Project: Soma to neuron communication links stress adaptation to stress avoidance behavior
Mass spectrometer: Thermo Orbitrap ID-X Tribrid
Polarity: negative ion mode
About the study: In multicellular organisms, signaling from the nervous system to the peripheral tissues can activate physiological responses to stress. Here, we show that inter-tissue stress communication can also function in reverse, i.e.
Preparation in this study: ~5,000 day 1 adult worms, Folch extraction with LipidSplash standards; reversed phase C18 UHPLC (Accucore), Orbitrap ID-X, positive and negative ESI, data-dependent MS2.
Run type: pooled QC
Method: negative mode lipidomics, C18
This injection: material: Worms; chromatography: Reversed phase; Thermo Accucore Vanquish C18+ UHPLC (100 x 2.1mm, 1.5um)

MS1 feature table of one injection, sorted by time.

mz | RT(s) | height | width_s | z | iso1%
817.643 | 924 | 1.5e5 | 8 | - | -
928.625 | 924 | 1.2e5 | 11 | 1 | 67
311.259 | 924 | 8.4e4 | 15 | - | -
331.212 | 924 | 5.0e4 | 21 | - | -
254.220 | 924 | 4.6e4 | 43 | - | -
624.557 | 925 | 3.1e5 | 6 | 1 | 41
388.205 | 925 | 5.6e4 | 76 | - | -
437.239 | 925 | 4.8e4 | 20 | - | -
416.237 | 925 | 4.7e4 | 18 | - | -
738.544 | 927 | 1.6e5 | 6 | - | -
455.228 | 927 | 6.0e4 | 21 | - | -
517.229 | 927 | 5.7e4 | 97 | - | -
471.296 | 927 | 5.7e4 | 29 | - | -
483.369 | 927 | 5.4e4 | 29 | - | -
519.317 | 927 | 5.1e4 | 21 | - | -
607.333 | 927 | 4.8e4 | 9 | - | -
397.296 | 927 | 4.6e4 | 14 | - | -
773.617 | 929 | 1.6e5 | 8 | 1 | 49
789.540 | 929 | 1.1e5 | 8 | - | -
587.307 | 929 | 5.1e4 | 9 | - | -
563.271 | 929 | 4.8e4 | 17 | - | -
563.307 | 929 | 4.6e4 | 23 | - | -
371.134 | 929 | 4.4e4 | 43 | - | -
393.176 | 929 | 4.3e4 | 14 | - | -
577.286 | 929 | 4.3e4 | 29 | - | -
830.591 | 930 | 2.2e5 | 6 | 1 | 40
719.314 | 930 | 7.4e4 | 21 | - | -
349.186 | 930 | 4.6e4 | 59 | - | -
383.316 | 930 | 4.4e4 | 9 | - | -
565.286 | 930 | 4.3e4 | 12 | - | -
890.550 | 930 | 4.3e4 | 6 | - | -
555.536 | 932 | 4.1e5 | 8 | 1 | 43
865.636 | 932 | 1.5e5 | 8 | - | -
838.617 | 932 | 1.2e5 | 6 | - | -
521.260 | 932 | 5.9e4 | 141 | - | -
531.244 | 932 | 4.8e4 | 24 | - | -
770.531 | 933 | 1.2e5 | 6 | - | -
944.664 | 933 | 1.1e5 | 8 | - | -
367.249 | 933 | 5.1e4 | 21 | - | -
463.328 | 933 | 4.4e4 | 12 | - | -
